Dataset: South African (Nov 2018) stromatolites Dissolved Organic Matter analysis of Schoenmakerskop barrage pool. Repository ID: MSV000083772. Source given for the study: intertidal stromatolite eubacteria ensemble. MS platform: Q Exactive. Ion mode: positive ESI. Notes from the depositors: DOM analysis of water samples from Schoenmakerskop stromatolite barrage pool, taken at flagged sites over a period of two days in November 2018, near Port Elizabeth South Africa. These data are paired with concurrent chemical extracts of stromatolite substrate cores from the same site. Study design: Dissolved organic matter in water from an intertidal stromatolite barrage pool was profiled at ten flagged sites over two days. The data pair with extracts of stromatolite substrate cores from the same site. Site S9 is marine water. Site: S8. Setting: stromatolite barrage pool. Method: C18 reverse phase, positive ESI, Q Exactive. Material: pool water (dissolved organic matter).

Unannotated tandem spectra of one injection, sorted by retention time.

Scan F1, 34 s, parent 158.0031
**large (25-100%)** 125.0025, 106.9920, 97.0077
**medium (5-25%)** 78.9972
**small (0-5%)** 148.0184, 134.9724, 116.9618, 111.9683, 130.0078, 84.9599

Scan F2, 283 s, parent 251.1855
**large (25-100%)** 117.0910, 215.1429, 233.1152, 175.1116, 173.0961, 233.1513, 205.1216, 145.1012, 187.1115, 161.0960, 191.1066, 123.0804, 191.1425, 135.0804, 107.0855, 149.0960, 105.0698, 159.1169

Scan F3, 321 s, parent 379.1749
**large (25-100%)** 361.1662, 361.1272, 343.1546, 315.1593, 297.1488, 315.1231, 333.1342, 255.1386, 333.1709, 273.1479, 123.0805, 301.1448, 269.1528, 119.0856, 109.0649, 241.1216, 107.0855, 135.0805

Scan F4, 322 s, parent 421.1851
**large (25-100%)** 421.1826, 403.1806, 385.1678, 376.1946, 357.1715, 375.1866, 321.1382, 339.1591, 109.0649, 135.0802, 357.1349, 123.0803, 403.1278, 375.1386, 107.0854, 161.0963
**medium (5-25%)** 311.1277, 329.1373

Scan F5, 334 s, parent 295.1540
**large (25-100%)** 277.1432, 231.1376, 259.1329, 109.0648, 249.1481, 217.1218, 99.0440, 189.0908, 161.0960, 107.0856, 123.0804, 84.0809, 189.1272, 277.1070, 133.1010, 203.1063, 157.1013, 151.0752

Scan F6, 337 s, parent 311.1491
**large (25-100%)** 311.1450, 293.1372, 179.1065, 107.0855
**medium (5-25%)** 219.1377, 109.0648, 247.1326, 99.0441, 275.1277, 233.1173, 119.0856, 123.0804, 93.0699, 205.1223, 145.1011, 105.0699, 137.0961, 265.1432

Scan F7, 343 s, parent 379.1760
**large (25-100%)** 379.1725, 361.1656, 343.1541, 315.1591, 333.1695, 109.0647
**medium (5-25%)** 297.1485, 107.0855, 273.1486, 123.0804, 361.1266, 255.1381, 95.0490, 269.1535, 145.1009, 161.0960, 119.0854, 325.1435

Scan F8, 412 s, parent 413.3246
**large (25-100%)** 413.3243
**medium (5-25%)** 237.0944, 107.0855, 109.0648, 95.0856, 236.0916, 135.0805
**small (0-5%)** 145.1013, 105.0700, 95.0492, 149.0963, 378.1565, 93.0700, 395.1408, 119.0856, 123.0804, 81.0700, 109.1012

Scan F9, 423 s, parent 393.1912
**large (25-100%)** 375.1802, 109.1012, 107.0856, 95.0855, 133.1011, 179.1065, 109.0649, 137.0960, 329.1749, 119.0855, 81.0701, 357.1688, 123.0804, 135.0803, 149.0961, 121.1012, 95.0492, 145.1010

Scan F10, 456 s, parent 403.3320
**large (25-100%)** 403.3331, 117.1022, 385.2020, 107.0855, 95.0854, 100.0757, 145.1011, 185.1644, 109.1013
**medium (5-25%)** 119.0854, 121.1011, 159.1170, 109.0649, 93.0699, 133.1013, 149.0960, 385.1620, 105.0698
